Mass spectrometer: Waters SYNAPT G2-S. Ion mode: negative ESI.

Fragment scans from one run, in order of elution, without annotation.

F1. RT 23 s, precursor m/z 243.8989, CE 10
strong (>30%): 213.6034 226.8491

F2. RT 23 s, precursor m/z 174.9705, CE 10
strong (>30%): 130.9770

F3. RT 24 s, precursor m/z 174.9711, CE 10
strong (>30%): 102.2214 118.5910 137.7667 140.9123 146.9764 155.5475
medium (5-30%): 64.8680 144.6514

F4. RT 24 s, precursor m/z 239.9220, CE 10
strong (>30%): 130.9231 131.9065 149.9225 150.9270 152.9240 162.9077

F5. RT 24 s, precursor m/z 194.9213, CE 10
strong (>30%): 152.9064

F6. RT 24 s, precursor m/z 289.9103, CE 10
strong (>30%): 147.9019 166.9231 243.8970 245.8834
medium (5-30%): 217.8883 224.9736 228.8622

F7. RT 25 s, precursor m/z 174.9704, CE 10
strong (>30%): 130.9850 131.8503 132.9804 145.8897 151.8178 174.9719
medium (5-30%): 131.9222

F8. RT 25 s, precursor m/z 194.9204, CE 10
strong (>30%): 119.3373 152.9091 154.9036

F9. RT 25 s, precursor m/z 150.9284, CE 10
strong (>30%): 132.9158

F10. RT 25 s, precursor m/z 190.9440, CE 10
strong (>30%): 63.2118 146.9512 148.9349 164.9100

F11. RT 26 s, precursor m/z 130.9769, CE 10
strong (>30%): 64.7725

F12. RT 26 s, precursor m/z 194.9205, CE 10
strong (>30%): 132.9173 134.4270 154.9107

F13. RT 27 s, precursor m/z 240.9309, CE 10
strong (>30%): 130.9797 149.9092 152.1051 194.9196 225.8898
medium (5-30%): 132.9134 150.9284

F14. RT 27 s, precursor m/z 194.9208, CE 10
strong (>30%): 131.9081
medium (5-30%): 149.9141 152.9079

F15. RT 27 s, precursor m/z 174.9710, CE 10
strong (>30%): 70.8899 118.9770 146.9720 153.0861 156.9016

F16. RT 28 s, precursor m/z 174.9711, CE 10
strong (>30%): 50.9521 102.9800
medium (5-30%): 86.9822

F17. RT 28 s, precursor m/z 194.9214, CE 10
strong (>30%): 52.7602 152.9079

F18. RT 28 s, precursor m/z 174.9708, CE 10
strong (>30%): 89.9481 130.9758 146.9760 162.1665

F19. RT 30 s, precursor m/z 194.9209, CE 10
strong (>30%): 123.9373 149.9059 151.9146

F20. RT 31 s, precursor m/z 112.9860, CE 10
strong (>30%): 97.9310

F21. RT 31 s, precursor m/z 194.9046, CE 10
strong (>30%): 132.9037 149.9052

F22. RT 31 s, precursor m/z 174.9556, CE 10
strong (>30%): 133.9102

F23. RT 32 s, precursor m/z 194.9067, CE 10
strong (>30%): 96.9590 134.9084

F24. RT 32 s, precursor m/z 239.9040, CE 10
strong (>30%): 116.9288 130.9659 132.9037 148.9030 153.9245 174.9631
medium (5-30%): 132.9286 148.8917 151.9134 173.9540 194.9112

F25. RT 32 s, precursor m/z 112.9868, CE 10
strong (>30%): 50.9538

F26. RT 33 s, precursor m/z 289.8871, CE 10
strong (>30%): 225.8682 245.9053
medium (5-30%): 213.8659 245.8895

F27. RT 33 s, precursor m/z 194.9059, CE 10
strong (>30%): 74.9016 152.8932 152.8979

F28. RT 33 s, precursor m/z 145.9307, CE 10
strong (>30%): 132.5914

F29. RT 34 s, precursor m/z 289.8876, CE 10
strong (>30%): 133.0413 172.0806 202.8914 206.8676 210.8707 225.8515 226.8809 244.9312

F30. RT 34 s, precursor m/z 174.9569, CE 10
strong (>30%): 130.9651 174.9548

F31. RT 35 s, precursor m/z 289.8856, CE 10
strong (>30%): 147.8946 176.9587 194.9040 209.8756 227.8896
medium (5-30%): 244.8848

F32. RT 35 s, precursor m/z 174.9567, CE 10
strong (>30%): 90.9774 174.9561

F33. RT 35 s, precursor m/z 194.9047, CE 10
strong (>30%): 52.5193 150.9223 152.8939 157.5858

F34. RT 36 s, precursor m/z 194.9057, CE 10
strong (>30%): 132.9107 148.9015

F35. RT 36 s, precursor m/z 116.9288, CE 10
strong (>30%): 116.9289

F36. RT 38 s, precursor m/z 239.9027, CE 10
strong (>30%): 130.9668 131.8988 133.9059 194.9413 196.9111 220.8601

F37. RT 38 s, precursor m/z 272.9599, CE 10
strong (>30%): 114.9892 158.9794
medium (5-30%): 70.9983 115.9887 116.9856 159.9764 160.9740 160.9786 167.8638 170.9732 193.8803 228.9853 244.7548 257.1165

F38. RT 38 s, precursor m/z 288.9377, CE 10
strong (>30%): 130.9651 174.9552
medium (5-30%): 85.9821 86.9732 114.9860 118.9650 130.9740 130.9801 158.9774 170.9489 175.9713 176.9719 214.9326 288.9384

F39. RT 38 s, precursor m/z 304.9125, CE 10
strong (>30%): 130.9675 158.9856 286.8907
medium (5-30%): 71.0027 114.9865 115.9916 141.9140 146.9368 158.9774 174.9669 230.9140 232.9066 286.9579 304.9087

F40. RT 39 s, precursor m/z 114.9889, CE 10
strong (>30%): 99.9266

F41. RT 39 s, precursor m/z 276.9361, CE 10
strong (>30%): 114.9884 116.9848 146.9457 158.9777 159.9828 161.9813 166.9235 190.9352 192.9322 216.8604 233.9025 233.9286 234.9261
medium (5-30%): 164.9278

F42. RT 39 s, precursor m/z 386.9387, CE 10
strong (>30%): 114.9891 158.9787 272.9592
medium (5-30%): 159.9777 159.9824 160.9741 160.9801 273.9622 274.9594 298.9073 386.9353
weak (<5%): 70.9962 198.9749 274.9652

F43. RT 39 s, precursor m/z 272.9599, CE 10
strong (>30%): 114.9888 158.9796
medium (5-30%): 71.9997 115.9917 159.9798 160.9775 272.9622
weak (<5%): 70.9971 70.9998 115.9874 116.9858 159.9905 160.9814 198.9578

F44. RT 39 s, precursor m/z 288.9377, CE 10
strong (>30%): 114.9887 130.9668 174.9527 174.9570 175.9708 288.9376
medium (5-30%): 116.9882 158.9829 160.9761 161.9793 182.0341 208.8653 223.0113 274.9002

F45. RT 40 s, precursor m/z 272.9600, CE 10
strong (>30%): 114.9890 158.9787
medium (5-30%): 52.0386 70.9990 104.9345 105.0854 115.9895 116.9841 116.9913 159.9772 159.9836 160.9779 229.9237 272.9577

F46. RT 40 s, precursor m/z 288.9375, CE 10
strong (>30%): 174.9564 288.9360
medium (5-30%): 62.9645 72.9971 86.9768 114.9885 116.9899 130.9645 130.9712 146.9617 160.9764 172.9425 214.9348 270.9082

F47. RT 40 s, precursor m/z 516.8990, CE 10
strong (>30%): 114.9875 174.9565 288.9356 402.9181
medium (5-30%): 114.9937 130.9677 158.9775 159.9801 272.9575 289.9401 375.9923 403.9180 404.9152 516.8972

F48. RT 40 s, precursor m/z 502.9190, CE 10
strong (>30%): 158.9792 272.9600 273.9606 274.9568
medium (5-30%): 114.9882 116.9847 274.9703 275.9587 321.7786 386.9374 387.9398 388.9396 458.8976 502.9249

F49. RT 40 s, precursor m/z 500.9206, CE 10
strong (>30%): 158.9777 272.9593 500.9217
medium (5-30%): 156.9637 158.9883 273.9556 273.9630 274.9552 274.9619 275.9640 386.9443 386.9586 387.9441 388.9424

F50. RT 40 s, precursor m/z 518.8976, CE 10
strong (>30%): 158.9809 174.9556 272.9609 273.9665 274.9643 288.9173 288.9402 290.9391 386.9446 402.9202 403.9231 404.9184 418.8621 446.9003

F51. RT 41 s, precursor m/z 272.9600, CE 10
strong (>30%): 114.9876 158.9784 158.9819 272.9601
medium (5-30%): 71.0000 71.9989 112.9738 115.9887 116.9893 130.9830 159.9796 160.9765
weak (<5%): 156.9881 198.9569

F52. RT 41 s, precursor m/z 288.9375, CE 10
strong (>30%): 130.9658 174.9572
medium (5-30%): 72.9953 86.9780 114.9888 128.9669 131.9794 158.9777 159.9773 175.9683 206.9440 288.9360
weak (<5%): 171.9477 176.9693

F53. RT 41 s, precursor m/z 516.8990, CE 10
strong (>30%): 158.9787 174.9559 288.9382 402.9200 516.8952 516.9046
medium (5-30%): 130.9659 131.9685 175.9636 240.7351 272.9549 272.9710 313.1611 352.0874

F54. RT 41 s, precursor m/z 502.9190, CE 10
strong (>30%): 158.9794 160.9762 174.9564 272.9601 274.9569 388.9358
medium (5-30%): 260.9449 273.9650 288.9374 389.8867 391.3536 429.8315 458.8741 486.5606

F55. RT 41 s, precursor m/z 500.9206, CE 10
strong (>30%): 114.9891 158.9789 272.9560 273.9634 386.9389
medium (5-30%): 174.9558 187.9276 272.9657 274.9583 388.9325 389.8830 389.9425 419.8591 454.7959

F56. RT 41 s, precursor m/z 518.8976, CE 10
strong (>30%): 158.9812 159.9770 174.9564 290.9384 294.8932 368.8071 374.8549 401.8451 402.9237 474.8938 503.8823 518.9003
medium (5-30%): 473.8366 501.8093

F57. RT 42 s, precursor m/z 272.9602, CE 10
strong (>30%): 114.9889 158.9794
medium (5-30%): 70.9984 83.0585 93.8733 115.9906 116.9855 126.9537 159.9803 200.9540 272.9612
weak (<5%): 60.0869 160.8184 188.9913

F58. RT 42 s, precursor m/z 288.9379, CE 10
strong (>30%): 114.9879 130.9662 174.9630 225.8679 288.9348
medium (5-30%): 87.9894 158.9801 176.9518

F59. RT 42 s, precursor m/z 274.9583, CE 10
strong (>30%): 100.9553 114.9878 116.9842 158.9752 159.9823 160.9770
medium (5-30%): 185.9049 187.9180 214.9302 238.8929

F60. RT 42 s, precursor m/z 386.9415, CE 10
strong (>30%): 133.9845 254.1598
medium (5-30%): 145.0977

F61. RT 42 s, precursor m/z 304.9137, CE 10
strong (>30%): 174.9549

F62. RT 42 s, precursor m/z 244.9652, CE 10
strong (>30%): 201.8839

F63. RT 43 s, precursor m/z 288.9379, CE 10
strong (>30%): 162.0316

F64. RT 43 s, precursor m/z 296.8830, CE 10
strong (>30%): 63.0297 109.9783 121.9541 168.8095 176.0738 178.0839 186.8699 188.1937 196.1791 206.1375 212.2514 217.7795 273.8655 285.1009

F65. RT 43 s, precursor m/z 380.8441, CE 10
strong (>30%): 128.9585
medium (5-30%): 129.9664 129.9902 210.9140 296.8882 312.8235 334.9633 339.8896

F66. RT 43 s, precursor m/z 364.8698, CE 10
strong (>30%): 112.9842 112.9878 176.3747

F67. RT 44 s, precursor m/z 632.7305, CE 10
strong (>30%): 128.9594 128.9642 296.8824
medium (5-30%): 212.9161 212.9254 298.8734 298.8827 298.9046 299.8869 320.8747 380.8427 382.8461 464.7933 466.8026

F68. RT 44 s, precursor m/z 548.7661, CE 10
strong (>30%): 128.9604 296.8808
medium (5-30%): 130.9578 132.9622 212.9184 214.9191 296.8888 296.9001
weak (<5%): 126.9437 297.8839 378.8220 380.8299 382.8469 466.8015

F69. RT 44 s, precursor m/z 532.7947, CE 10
strong (>30%): 112.9834 112.9875 113.0083 196.9465 236.7776 280.9067 280.9278 364.8669 364.9641 448.8239
medium (5-30%): 128.9593 282.9099 286.1806

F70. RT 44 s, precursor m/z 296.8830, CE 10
strong (>30%): 73.6297 128.9583

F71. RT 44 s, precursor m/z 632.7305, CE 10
strong (>30%): 128.9602 380.8457
medium (5-30%): 129.0004 212.9204 214.9287 296.8777 296.8864 296.9079 298.8847 299.8841 380.8613 381.8568 382.8449 464.8060

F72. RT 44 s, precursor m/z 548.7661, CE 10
strong (>30%): 128.9602
medium (5-30%): 130.9576 169.9333 212.9209 296.8896 296.9260 298.8818 335.7820 380.8439 380.8507
weak (<5%): 214.9158

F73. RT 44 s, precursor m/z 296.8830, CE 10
strong (>30%): 74.0627 92.1236 126.9457 171.0403 181.2088 187.1186 194.8747 204.2196 204.9102 235.8215 248.7527 260.8711 279.8041 290.7037

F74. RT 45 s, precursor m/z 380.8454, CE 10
strong (>30%): 128.9577
medium (5-30%): 296.8814
weak (<5%): 215.5733

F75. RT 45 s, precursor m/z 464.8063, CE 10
strong (>30%): 128.9596 212.9239 296.8612 296.8812
medium (5-30%): 130.9586 212.9368 214.9255 365.6607 382.8484 412.0205

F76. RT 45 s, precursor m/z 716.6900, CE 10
strong (>30%): 128.9609 212.9209 380.8466 548.7665
medium (5-30%): 136.0343 214.9287 382.8404 389.2796 550.7665 632.7357 633.7999 634.7251 635.7224 716.6868

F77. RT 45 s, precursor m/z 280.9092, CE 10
strong (>30%): 79.6502 79.6725 112.9870

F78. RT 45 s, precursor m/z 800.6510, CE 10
strong (>30%): 128.9608 296.8777 296.8880 380.8443 464.8035 632.7295
medium (5-30%): 213.9235 378.8403 380.8503 388.4028 464.7917 466.7990 546.7326 800.6559

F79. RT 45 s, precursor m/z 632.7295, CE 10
strong (>30%): 128.9594 212.9182 229.9303 296.8834 380.8467 466.8015 548.7626
medium (5-30%): 132.8779 257.0694 298.8807 380.8565 382.8377 550.7616 551.7654

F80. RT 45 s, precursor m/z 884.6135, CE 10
strong (>30%): 59.0020 128.9616 296.8892 314.8648 380.8480 464.8075 465.8097 466.8095 504.6830 548.7433 548.7645 632.7270 802.6520 802.6859

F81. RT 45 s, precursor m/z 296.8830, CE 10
strong (>30%): 135.6432

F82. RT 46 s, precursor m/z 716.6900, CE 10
strong (>30%): 213.0515 298.8886 380.8473 380.9186 382.8492 463.0629 466.8018 467.8174
medium (5-30%): 296.8854 380.8598 383.1285 711.7081

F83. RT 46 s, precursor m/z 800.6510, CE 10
strong (>30%): 230.9424 296.8744 296.8816 300.7812 517.9179 524.9105 548.8967 632.0458 633.7979 634.8019 716.6882 755.6443
medium (5-30%): 549.7686

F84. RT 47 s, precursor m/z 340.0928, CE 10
strong (>30%): 104.0329 185.0278 229.0128 230.0220 238.0592 249.9691 257.0617 275.9862 277.9533 278.9915 308.0276 340.0923

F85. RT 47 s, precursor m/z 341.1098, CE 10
strong (>30%): 102.0546 159.9742 161.0541 199.0058 267.9469 307.9586 323.9951
medium (5-30%): 259.1720 263.8267 297.9195 341.1130

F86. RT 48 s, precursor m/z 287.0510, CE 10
strong (>30%): 71.0169 88.0389 128.0351 132.0319 187.0285 196.9756 199.9629 200.9750 240.9789 287.0483

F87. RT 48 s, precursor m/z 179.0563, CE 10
strong (>30%): 87.0098 125.0202 161.0475 179.0546

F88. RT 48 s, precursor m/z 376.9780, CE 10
strong (>30%): 159.9954 164.9644 167.0055 168.0304 179.9754 185.0063 199.9907 273.9128 287.0268 365.3736 376.9750
medium (5-30%): 171.9671 202.0736 335.0313

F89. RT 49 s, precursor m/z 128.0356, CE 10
strong (>30%): 88.3934

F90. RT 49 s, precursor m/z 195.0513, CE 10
strong (>30%): 129.0212 195.0506
medium (5-30%): 129.0256 131.0278 149.0456

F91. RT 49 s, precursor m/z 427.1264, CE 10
strong (>30%): 157.0301 188.0437 427.1263
medium (5-30%): 187.0528 194.1600 244.0358 251.9895 276.0776 276.0861 281.9593 309.8912 327.8578 339.0451 347.0182
